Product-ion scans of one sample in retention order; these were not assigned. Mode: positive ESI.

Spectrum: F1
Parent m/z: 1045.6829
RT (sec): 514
# Peak m/z	rel_int
1045.681	100
957.589	41
873.576	36
729.450	29
785.487	28
958.594	27
405.221	23
874.572	22
543.339	20
743.474	20
801.480	20
617.365	20
603.349	20
633.366	20
767.476	19
655.397	19
727.461	19
629.368	18
615.358	18
786.486	18
377.232	17
711.442	17
885.576	17
389.231	17
547.322	16
659.381	16
557.345	16
739.461	15
$$$$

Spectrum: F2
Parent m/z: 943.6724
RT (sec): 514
# Peak m/z	rel_int
943.672	100
855.582	72
856.586	34
703.459	11
857.586	11
814.580	9
926.665	9
925.661	9
455.332	9
271.152	6
631.444	6
731.491	6
273.130	5
243.120	5
543.388	5
815.574	5
373.182	5
411.308	4
200.102	4
587.418	4
499.359	4
759.528	4
827.584	4
704.466	4
321.242	4
717.474	4
199.093	4
521.260	4
$$$$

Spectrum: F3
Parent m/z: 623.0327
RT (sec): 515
# Peak m/z	rel_int
623.033	100
540.006	99
477.990	42
558.017	30
393.970	23
475.994	21
455.985	21
451.338	15
413.978	14
415.972	13
541.010	12
620.704	12
331.953	10
351.959	9
287.947	6
457.987	6
289.945	6
478.991	5
353.954	5
559.020	5
333.951	5
395.966	4
$$$$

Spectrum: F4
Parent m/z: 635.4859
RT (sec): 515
# Peak m/z	rel_int
635.483	100
177.056	28
145.031	7
633.466	7
341.266	3
632.455	3
503.328	2
495.364	2
178.060	2
149.061	2
185.150	2
521.373	2
535.384	2
175.115	1
616.461	1
615.459	1
545.375	1
326.380	1
279.240	1
177.129	1
207.105	1
633.708	1
509.381	1
286.122	1
536.394	1
107.091	1
381.190	1
509.346	1
$$$$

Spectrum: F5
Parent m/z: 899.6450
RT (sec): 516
# Peak m/z	rel_int
899.645	100
811.555	85
812.558	40
881.632	16
770.552	11
659.434	10
813.561	10
882.634	9
411.308	9
587.413	8
243.119	7
477.235	7
455.335	6
771.557	6
214.119	5
271.153	5
715.493	5
305.248	5
499.358	5
660.432	5
673.451	4
329.156	4
273.131	4
543.386	4
200.102	4
199.096	4
783.558	4
373.184	4
$$$$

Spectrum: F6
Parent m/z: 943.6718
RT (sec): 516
# Peak m/z	rel_int
943.671	100
815.548	33
855.584	26
816.563	21
856.587	19
271.149	13
703.459	11
455.334	11
925.657	10
521.256	9
499.360	9
373.184	9
306.250	8
329.156	7
926.684	7
411.309	7
543.385	7
243.123	7
273.134	6
817.556	6
631.442	6
199.133	6
199.094	6
287.147	6
731.492	6
471.327	5
229.101	5
213.114	5
$$$$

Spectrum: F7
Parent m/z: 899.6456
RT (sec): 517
# Peak m/z	rel_int
899.646	100
811.555	65
812.560	30
659.432	17
881.633	15
411.309	11
477.228	11
455.333	10
285.132	10
770.551	9
499.360	9
882.643	9
587.412	9
373.185	9
813.564	9
271.150	8
687.465	7
660.439	7
673.452	7
329.155	7
273.132	7
243.119	6
543.386	6
383.277	6
417.207	6
771.533	5
214.118	5
200.104	5
$$$$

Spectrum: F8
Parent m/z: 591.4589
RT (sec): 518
# Peak m/z	rel_int
591.458	100
589.444	6
335.216	4
491.370	2
451.339	2
317.208	2
340.391	2
195.100	2
284.334	2
477.358	1
465.355	1
295.229	1
336.224	1
235.133	1
277.215	1
423.281	1
185.152	1
492.367	1
185.127	1
341.393	1
241.196	1
97.105	1
588.435	1
589.368	1
304.205	1
452.332	1
$$$$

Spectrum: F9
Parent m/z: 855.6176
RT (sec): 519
# Peak m/z	rel_int
855.618	100
767.528	96
768.532	42
615.408	18
837.607	16
433.203	15
726.528	10
838.614	10
769.533	10
543.387	9
411.306	8
367.282	8
285.130	8
329.154	8
455.334	8
643.442	7
629.425	7
616.411	6
685.485	6
499.359	6
271.150	6
671.472	6
373.183	6
383.277	5
739.533	5
199.096	5
287.146	5
657.459	4
$$$$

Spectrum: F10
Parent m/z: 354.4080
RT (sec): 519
# Peak m/z	rel_int
354.408	100
312.326	14
313.330	2
184.073	1
$$$$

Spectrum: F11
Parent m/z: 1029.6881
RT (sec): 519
# Peak m/z	rel_int
941.599	100
1029.689	84
942.602	58
629.363	30
853.508	30
781.489	28
335.219	24
923.588	19
943.610	19
643.383	19
669.398	18
782.491	17
795.499	17
739.476	17
613.373	15
854.512	15
869.582	15
755.477	15
763.478	15
701.462	13
699.439	13
557.343	13
627.389	13
851.573	13
811.567	12
757.490	12
907.591	12
333.203	12
$$$$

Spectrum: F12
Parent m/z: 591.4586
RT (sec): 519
# Peak m/z	rel_int
591.459	100
335.216	7
589.441	6
317.208	5
451.335	3
195.099	3
477.354	3
340.395	3
465.352	2
284.329	2
588.446	1
491.371	1
179.143	1
452.341	1
588.633	1
478.357	1
312.329	1
336.215	1
324.317	1
320.237	1
301.219	1
310.310	1
589.666	1
319.237	1
421.248	1
339.386	1
383.250	1
239.161	1
$$$$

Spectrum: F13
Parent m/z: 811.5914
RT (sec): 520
# Peak m/z	rel_int
723.503	100
811.594	71
724.507	43
793.582	18
389.178	16
571.381	15
725.509	10
682.501	10
794.587	9
411.307	7
499.359	7
367.279	7
585.400	6
599.413	6
184.074	6
329.157	6
285.132	5
695.508	5
641.460	5
572.385	5
241.105	5
627.446	4
455.333	4
373.182	4
683.501	4
795.591	4
613.428	3
383.275	3
$$$$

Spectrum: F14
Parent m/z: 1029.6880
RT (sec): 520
# Peak m/z	rel_int
1029.688	100
941.599	87
942.603	61
629.370	37
781.489	29
335.219	26
699.462	24
571.355	23
757.488	21
627.387	20
813.480	20
923.587	20
853.512	20
701.458	20
755.475	20
557.345	19
741.459	19
739.478	18
901.570	18
683.443	17
613.366	17
717.454	17
869.576	17
599.355	16
643.383	15
811.563	15
669.405	15
851.565	14
$$$$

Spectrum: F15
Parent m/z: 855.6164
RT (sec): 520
# Peak m/z	rel_int
727.498	100
855.617	79
728.502	42
767.528	25
768.529	14
615.405	12
433.205	11
729.505	10
837.616	10
367.278	9
411.306	7
543.382	6
838.610	6
629.422	6
285.129	6
455.334	5
277.219	5
275.198	5
229.107	4
373.188	4
685.489	4
329.155	4
383.275	4
643.445	4
657.454	4
769.539	4
417.212	4
228.093	3
$$$$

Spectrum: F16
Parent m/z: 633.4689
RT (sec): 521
# Peak m/z	rel_int
633.472	100
547.399	80
507.366	68
587.427	66
395.276	34
588.433	29
508.368	26
548.399	24
615.461	20
505.382	14
506.392	11
213.072	11
465.352	9
396.279	8
575.430	8
616.457	8
323.254	8
509.374	7
451.337	7
177.054	6
154.065	6
199.141	6
631.456	6
279.228	6
409.293	5
589.435	5
549.398	5
109.108	5
$$$$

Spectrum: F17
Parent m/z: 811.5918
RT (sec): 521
# Peak m/z	rel_int
723.501	100
811.592	80
724.505	41
389.177	28
571.382	25
793.581	20
794.585	13
241.105	12
367.280	11
585.396	11
599.412	11
329.157	10
725.509	10
411.306	10
682.499	10
499.357	10
184.074	10
285.130	9
641.457	8
572.384	8
373.184	7
627.442	7
455.333	6
383.276	6
198.087	6
243.121	6
213.073	5
301.126	5
$$$$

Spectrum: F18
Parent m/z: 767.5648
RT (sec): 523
# Peak m/z	rel_int
679.475	100
767.565	63
680.478	40
345.151	24
527.354	20
749.553	19
750.559	11
638.472	10
681.482	9
455.333	7
541.370	7
184.073	6
367.281	6
597.434	6
583.418	6
651.480	6
285.131	5
555.386	5
528.357	5
329.157	5
323.255	5
411.306	5
241.106	5
383.275	5
197.081	4
339.249	4
228.098	4
346.154	4
$$$$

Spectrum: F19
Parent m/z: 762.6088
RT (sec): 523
# Peak m/z	rel_int
305.247	100
199.134	42
239.165	37
679.476	26
321.240	24
306.250	19
184.075	15
345.152	10
261.219	10
243.211	8
240.168	8
322.246	7
759.550	7
307.259	7
251.164	6
133.092	6
527.352	6
762.599	5
749.551	5
177.123	5
200.135	4
287.235	4
221.154	4
149.134	4
161.136	4
283.174	4
277.216	4
638.472	3
$$$$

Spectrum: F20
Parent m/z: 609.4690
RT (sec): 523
# Peak m/z	rel_int
535.395	100
606.656	51
536.399	36
607.659	31
395.275	27
451.341	26
507.364	25
609.467	22
213.073	16
351.252	14
169.050	10
396.281	10
508.371	10
452.345	8
465.351	7
591.456	6
296.332	6
489.353	6
323.256	5
537.405	5
437.321	5
365.196	5
199.135	5
409.294	4
352.395	4
323.327	4
352.251	4
592.465	4
$$$$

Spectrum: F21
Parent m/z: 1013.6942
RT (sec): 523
# Peak m/z	rel_int
1013.694	100
925.603	81
926.611	56
853.580	29
741.484	24
781.487	23
629.362	22
701.462	20
685.465	19
908.599	18
854.587	18
907.587	17
927.615	17
702.466	16
335.220	16
684.455	15
837.515	15
885.570	15
613.366	14
851.579	13
743.469	13
867.573	13
627.384	13
782.488	13
683.446	12
795.571	12
715.471	12
773.488	12
$$$$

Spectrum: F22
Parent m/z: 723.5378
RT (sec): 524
# Peak m/z	rel_int
635.449	100
723.539	46
636.452	36
301.125	26
705.528	19
483.328	19
706.532	8
637.455	8
497.345	7
594.445	7
607.453	6
539.391	6
411.308	6
323.254	5
339.249	5
197.080	5
553.406	5
367.280	4
484.333	4
385.219	4
198.087	4
285.131	4
241.104	4
511.359	4
302.128	3
228.097	3
623.448	3
583.419	3
$$$$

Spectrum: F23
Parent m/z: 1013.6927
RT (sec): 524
# Peak m/z	rel_int
1013.695	100
925.609	71
926.609	62
923.586	38
629.362	35
741.486	32
685.470	28
797.494	28
1011.681	28
853.573	27
885.576	26
701.456	25
739.487	25
886.582	23
835.571	22
781.491	22
335.217	21
757.478	21
725.460	21
851.583	20
755.477	20
924.588	19
617.370	19
867.596	19
559.447	19
827.583	18
517.346	18
869.570	18
$$$$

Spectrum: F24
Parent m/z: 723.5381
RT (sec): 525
# Peak m/z	rel_int
635.449	100
723.538	54
301.126	44
636.452	37
483.329	28
705.526	23
706.531	11
594.446	10
497.344	10
637.455	9
197.080	8
411.308	8
553.408	8
339.249	8
539.391	8
323.256	8
511.359	8
385.219	7
484.331	7
198.087	7
228.098	6
583.419	6
241.105	6
285.132	6
302.130	6
607.453	6
525.376	5
367.281	5
$$$$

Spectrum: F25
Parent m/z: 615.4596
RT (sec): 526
# Peak m/z	rel_int
207.100	100
424.366	20
208.103	16
337.232	15
615.452	13
425.373	8
338.234	8
319.223	7
247.131	7
613.490	6
199.135	6
335.215	6
321.235	5
109.104	5
303.237	5
259.204	5
423.380	4
301.206	4
423.359	4
117.075	4
205.122	4
163.149	4
333.203	4
228.181	3
195.134	3
107.091	3
277.215	3
133.113	3
$$$$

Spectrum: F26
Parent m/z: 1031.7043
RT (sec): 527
# Peak m/z	rel_int
1031.703	100
943.614	92
944.616	55
903.605	49
629.367	25
333.204	24
643.380	21
1029.690	20
904.611	18
769.484	17
199.136	17
755.467	16
335.219	15
757.474	15
281.134	15
813.474	14
813.582	14
857.569	14
181.049	14
433.257	14
945.618	14
729.448	13
599.350	13
557.331	12
783.503	12
531.324	12
587.357	12
701.471	12
$$$$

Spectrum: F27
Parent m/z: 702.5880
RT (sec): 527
# Peak m/z	rel_int
184.076	100
199.135	34
305.250	27
239.166	18
321.242	13
306.250	9
195.124	6
185.079	5
702.587	5
277.215	5
243.215	5
240.170	4
261.222	4
135.121	4
307.262	4
177.131	4
339.290	4
263.255	4
200.134	4
119.090	3
107.089	3
147.118	3
125.005	3
133.095	3
159.121	3
313.278	3
161.134	3
337.270	3
$$$$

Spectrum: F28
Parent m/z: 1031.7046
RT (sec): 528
# Peak m/z	rel_int
943.615	100
1031.700	90
944.615	60
629.370	18
783.504	18
871.590	14
903.588	13
755.472	13
945.622	13
1029.696	13
643.383	13
813.588	12
717.459	12
901.566	12
699.462	12
335.218	11
769.484	11
599.354	11
461.250	11
630.368	11
545.340	10
405.223	10
925.609	10
587.354	9
741.451	9
872.595	9
589.367	9
701.480	9
$$$$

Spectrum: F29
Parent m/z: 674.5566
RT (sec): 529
# Peak m/z	rel_int
305.248	100
199.135	77
239.165	70
591.421	46
257.100	26
321.242	26
243.210	25
671.506	24
439.302	22
261.219	21
306.249	21
195.125	15
135.120	14
672.505	14
184.073	13
383.237	12
551.389	12
149.138	10
307.260	10
109.107	9
183.141	9
367.286	9
661.507	9
163.148	9
243.160	8
277.213	8
147.119	8
107.089	8
$$$$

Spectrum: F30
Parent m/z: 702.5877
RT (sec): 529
# Peak m/z	rel_int
184.075	100
305.247	38
199.135	23
239.165	7
175.112	6
306.248	5
339.291	5
243.213	5
337.273	4
109.103	4
150.143	4
683.486	4
165.128	4
107.090	4
277.208	4
491.369	4
163.116	4
185.083	4
702.583	3
227.127	3
313.283	3
165.168	3
321.239	3
177.167	3
125.099	3
261.223	3
185.139	3
117.072	3
$$$$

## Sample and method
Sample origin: Trachymyrmex septentrionalis
Instrument: impact
Preparation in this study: DCM:MeOH 2:1 extraction; UltiMate 3000 UPLC, Kinetex 1.7 um C18 column (50x2.1 mm), Maxis Q-TOF (Bruker) ESI positive MS/MS.
Sample: extract: dichloromethane-methanol 2:1; treatment: Trichoderma sp. JKS1884
Project: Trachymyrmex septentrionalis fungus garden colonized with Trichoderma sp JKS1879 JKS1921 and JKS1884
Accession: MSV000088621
